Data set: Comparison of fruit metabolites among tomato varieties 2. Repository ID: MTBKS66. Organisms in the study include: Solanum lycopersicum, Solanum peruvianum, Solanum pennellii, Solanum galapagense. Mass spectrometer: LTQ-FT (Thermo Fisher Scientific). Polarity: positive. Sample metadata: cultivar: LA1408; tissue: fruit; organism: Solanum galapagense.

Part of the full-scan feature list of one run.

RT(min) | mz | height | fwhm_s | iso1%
33.66 | 376.038 | 5.3e5 | 30 | -
33.69 | 235.180 | 4.9e5 | 16 | 14
33.69 | 266.233 | 1.1e5 | 16 | -
33.72 | 677.375 | 1.1e5 | 9 | 32
33.81 | 378.035 | 5.4e5 | 19 | 14
33.84 | 376.038 | 5.5e5 | 18 | -
33.89 | 235.181 | 4.9e5 | 17 | -
34.06 | 327.337 | 2.5e5 | 8 | 21
34.06 | 713.512 | 1.4e5 | 8 | 48
34.06 | 811.419 | 1.1e5 | 912 | -
34.09 | 387.181 | 2.1e5 | 11 | 18
34.12 | 266.233 | 4.8e5 | 21 | 12
34.12 | 249.206 | 4.1e5 | 8 | -
34.17 | 235.181 | 4.8e5 | 8 | -
34.17 | 249.206 | 4.2e5 | 18 | 12
34.22 | 376.038 | 5.4e5 | 43 | 16
34.25 | 235.181 | 4.8e5 | 15 | -
34.31 | 235.181 | 4.7e5 | 6 | 15
34.33 | 249.206 | 1.5e5 | 5 | -
34.44 | 235.181 | 3.6e5 | 6 | -
34.47 | 253.085 | 6.9e6 | 13 | 16
34.47 | 505.164 | 1.2e6 | 10 | 32
34.58 | 254.090 | 3.9e5 | 6 | -
34.63 | 253.086 | 8.9e5 | 6 | 3
34.63 | 235.181 | 4.6e5 | 8 | -
34.68 | 253.086 | 3.7e5 | 6 | -
34.73 | 235.181 | 4.7e5 | 6 | 14
34.75 | 378.036 | 5.9e5 | 6 | 15
34.78 | 235.180 | 5.5e5 | 12 | 14
34.78 | 810.417 | 2.8e5 | 1400 | 92
34.81 | 378.035 | 5.7e5 | 46 | 15
34.83 | 235.181 | 4.7e5 | 6 | 16
35.03 | 378.035 | 5.7e5 | 39 | -
35.03 | 235.181 | 5.2e5 | 15 | 14
35.11 | 235.181 | 5.3e5 | 7 | 14
35.41 | 235.181 | 5.4e5 | 7 | 2
35.55 | 235.181 | 4.9e5 | 8 | 16
35.60 | 235.180 | 5.8e5 | 8 | 13
35.60 | 378.035 | 5.5e5 | 20 | -
35.74 | 378.036 | 5.5e5 | 7 | -
35.82 | 378.035 | 5.5e5 | 14 | -
35.82 | 235.180 | 5.3e5 | 5 | 1
35.95 | 518.325 | 1.5e5 | 9 | 24
36.00 | 235.181 | 5.2e5 | 21 | 15
36.06 | 235.181 | 5.0e5 | 6 | 16
36.22 | 380.033 | 1.5e5 | 6 | 18
36.22 | 327.009 | 1.1e5 | 8 | -
36.25 | 329.006 | 1.1e5 | 6 | -
36.38 | 235.181 | 5.4e5 | 21 | -
36.51 | 235.181 | 5.4e5 | 22 | -
36.64 | 518.326 | 1.2e5 | 11 | 21
36.91 | 235.181 | 5.4e5 | 13 | 13
37.12 | 478.293 | 5.1e5 | 11 | 23
37.27 | 235.181 | 5.4e5 | 6 | -
37.38 | 780.556 | 2.1e5 | 377 | -
37.40 | 284.331 | 1.6e5 | 8 | 21
37.61 | 781.560 | 1.0e5 | 323 | -
37.64 | 235.181 | 5.2e5 | 11 | 16
37.80 | 235.181 | 5.3e5 | 8 | 1
37.80 | 478.294 | 5.0e5 | 11 | 21
38.03 | 415.212 | 4.4e5 | 9 | 21
38.03 | 1023.491 | 1.8e5 | 14 | 59
38.03 | 432.239 | 1.5e5 | 12 | 23
38.03 | 846.447 | 1.1e5 | 9 | 51
38.03 | 790.247 | 1.1e5 | 12 | 36
38.08 | 235.181 | 5.1e5 | 8 | -
38.37 | 235.181 | 5.1e5 | 8 | -
38.56 | 235.181 | 6.0e5 | 47 | 13
38.66 | 235.181 | 5.5e5 | 9 | 14
38.66 | 540.613 | 1.1e5 | 445 | -
38.81 | 520.340 | 1.1e6 | 13 | 25
38.81 | 520.332 | 1.5e5 | 12 | 22
39.04 | 782.570 | 6.8e5 | 500 | -
39.17 | 311.222 | 1.5e5 | 11 | 19
39.23 | 433.259 | 2.4e5 | 16 | 25
39.23 | 380.034 | 1.4e5 | 6 | -
39.33 | 235.181 | 5.6e5 | 14 | 15
39.41 | 235.181 | 5.8e5 | 16 | 14
39.59 | 235.181 | 5.9e5 | 6 | -
39.59 | 346.094 | 2.7e5 | 10 | 14
39.64 | 520.340 | 1.2e6 | 13 | 26
39.66 | 520.332 | 1.5e5 | 13 | 26
39.94 | 454.294 | 7.6e5 | 12 | 21
39.94 | 235.181 | 5.4e5 | 8 | -
39.94 | 454.287 | 1.2e5 | 12 | 19
40.04 | 311.222 | 4.5e5 | 11 | 16
40.06 | 235.181 | 6.1e5 | 54 | -
40.17 | 783.574 | 3.2e5 | 493 | -
40.30 | 235.181 | 5.2e5 | 10 | -
40.75 | 235.181 | 6.3e5 | 22 | 14
40.78 | 758.571 | 5.1e5 | 534 | 43
40.83 | 235.181 | 5.6e5 | 8 | 14
41.12 | 235.181 | 6.1e5 | 6 | -
41.12 | 311.222 | 2.2e5 | 9 | 14
41.40 | 293.212 | 1.2e5 | 9 | -
41.58 | 235.181 | 5.9e5 | 6 | -
41.58 | 338.342 | 2.3e5 | 77 | -
41.68 | 235.181 | 6.2e5 | 26 | 13
41.96 | 557.458 | 2.6e5 | 9 | 41
41.96 | 380.034 | 1.4e5 | 8 | 20
41.99 | 338.343 | 1.6e5 | 8 | -
42.06 | 235.181 | 6.0e5 | 6 | 15
42.12 | 235.181 | 6.3e5 | 16 | 15
42.27 | 311.222 | 1.7e5 | 10 | 15
42.36 | 235.181 | 6.4e5 | 16 | -
42.60 | 380.034 | 1.5e5 | 7 | -
42.94 | 235.181 | 5.9e5 | 8 | -
42.94 | 496.333 | 1.2e5 | 18 | 27
42.96 | 496.340 | 1.0e6 | 18 | 22
42.99 | 235.181 | 6.5e5 | 31 | -
43.04 | 235.181 | 6.4e5 | 8 | -
43.28 | 522.357 | 2.5e5 | 19 | 27
43.42 | 235.181 | 7.0e5 | 7 | -
43.48 | 937.593 | 2.2e5 | 47 | 54
43.51 | 235.181 | 6.8e5 | 37 | 14
43.51 | 613.485 | 3.5e5 | 45 | 39
43.54 | 775.538 | 3.0e5 | 47 | 46
43.54 | 954.620 | 1.3e5 | 47 | -
43.57 | 296.231 | 1.2e5 | 16 | -
43.60 | 295.227 | 7.5e5 | 12 | 16
43.63 | 295.227 | 8.2e5 | 12 | 15
43.77 | 235.181 | 6.9e5 | 29 | -
43.80 | 378.035 | 6.7e5 | 580 | -
43.89 | 235.181 | 6.2e5 | 10 | 13
44.14 | 235.181 | 6.5e5 | 17 | -
44.52 | 235.181 | 7.1e5 | 51 | 13
44.64 | 617.516 | 1.1e5 | 61 | 38
44.86 | 522.357 | 1.2e5 | 22 | 24
44.97 | 235.181 | 6.9e5 | 7 | -
45.17 | 235.181 | 6.9e5 | 44 | -
45.34 | 235.181 | 6.4e5 | 7 | -
45.60 | 235.181 | 6.5e5 | 7 | -
45.85 | 604.386 | 1.5e5 | 10 | 32
45.94 | 235.181 | 7.3e5 | 26 | 14
46.28 | 235.181 | 6.8e5 | 20 | -
46.28 | 785.592 | 1.5e5 | 457 | -
46.73 | 378.035 | 6.7e5 | 294 | -
46.75 | 236.184 | 1.0e5 | 10 | -
46.99 | 235.181 | 7.0e5 | 39 | -
47.20 | 235.181 | 6.8e5 | 19 | 16
47.49 | 235.181 | 7.2e5 | 40 | -
47.49 | 740.525 | 6.7e5 | 110 | -
47.60 | 741.530 | 2.7e5 | 108 | -
47.78 | 496.438 | 1.6e5 | 15 | 28
47.78 | 501.394 | 1.3e5 | 15 | 31
47.81 | 479.411 | 3.9e5 | 11 | 28
48.05 | 235.181 | 6.8e5 | 22 | -
48.18 | 235.181 | 7.1e5 | 35 | -
48.21 | 784.587 | 3.6e5 | 470 | -
48.21 | 716.525 | 1.6e5 | 166 | -
48.31 | 380.034 | 1.6e5 | 8 | -
48.34 | 235.181 | 6.6e5 | 6 | 15
48.74 | 235.181 | 7.1e5 | 15 | 13
49.07 | 380.034 | 1.6e5 | 7 | -
49.21 | 235.181 | 7.2e5 | 61 | -
49.27 | 235.181 | 6.9e5 | 7 | -
49.42 | 235.181 | 6.9e5 | 15 | -
49.50 | 738.509 | 1.1e5 | 85 | 45
49.50 | 236.184 | 1.0e5 | 36 | -
49.87 | 235.181 | 7.2e5 | 17 | -
50.19 | 235.181 | 6.6e5 | 12 | 15
50.49 | 235.181 | 7.0e5 | 54 | 14
50.55 | 378.035 | 5.9e5 | 16 | -
50.85 | 378.035 | 6.2e5 | 36 | -
51.09 | 235.181 | 7.1e5 | 42 | 14
51.25 | 378.035 | 6.3e5 | 42 | -
51.34 | 235.181 | 6.4e5 | 7 | -
51.80 | 235.181 | 7.2e5 | 27 | -
51.94 | 615.500 | 1.0e5 | 36 | 39
52.00 | 377.042 | 1.1e5 | 103 | -
52.06 | 235.181 | 8.4e5 | 52 | 1
52.06 | 378.035 | 8.0e5 | 75 | 12
52.09 | 377.043 | 1.1e5 | 7 | -
52.12 | 236.184 | 1.2e5 | 58 | -
52.90 | 235.181 | 6.7e5 | 82 | -
53.07 | 1123.683 | 1.9e5 | 199 | 76
53.10 | 378.035 | 5.8e5 | 20 | -
53.47 | 378.035 | 5.4e5 | 26 | -
53.60 | 794.581 | 1.6e5 | 38 | 44
54.00 | 235.181 | 6.0e5 | 7 | -
54.12 | 378.035 | 5.3e5 | 46 | -
54.55 | 378.035 | 5.3e5 | 38 | -
54.61 | 235.181 | 6.0e5 | 8 | -
54.80 | 714.553 | 5.0e5 | 31 | 41
55.03 | 376.041 | 6.4e5 | 7 | 27
55.03 | 810.929 | 4.3e5 | 12 | -
55.03 | 380.035 | 1.9e5 | 12 | -
55.08 | 376.039 | 1.2e6 | 8 | 14
55.08 | 810.419 | 9.3e5 | 110 | -
55.08 | 235.181 | 9.1e5 | 33 | 8
55.08 | 540.615 | 3.5e5 | 10 | 85
55.08 | 380.033 | 3.3e5 | 8 | 11
55.08 | 376.035 | 1.6e5 | 10 | -
55.11 | 609.282 | 1.8e6 | 51 | 31
55.16 | 235.181 | 6.4e5 | 9 | 20
55.24 | 308.001 | 5.9e5 | 12 | -
55.34 | 308.002 | 5.6e5 | 6 | -
55.34 | 311.996 | 1.4e5 | 6 | -
55.39 | 308.001 | 5.7e5 | 8 | -
55.49 | 308.001 | 5.4e5 | 8 | -
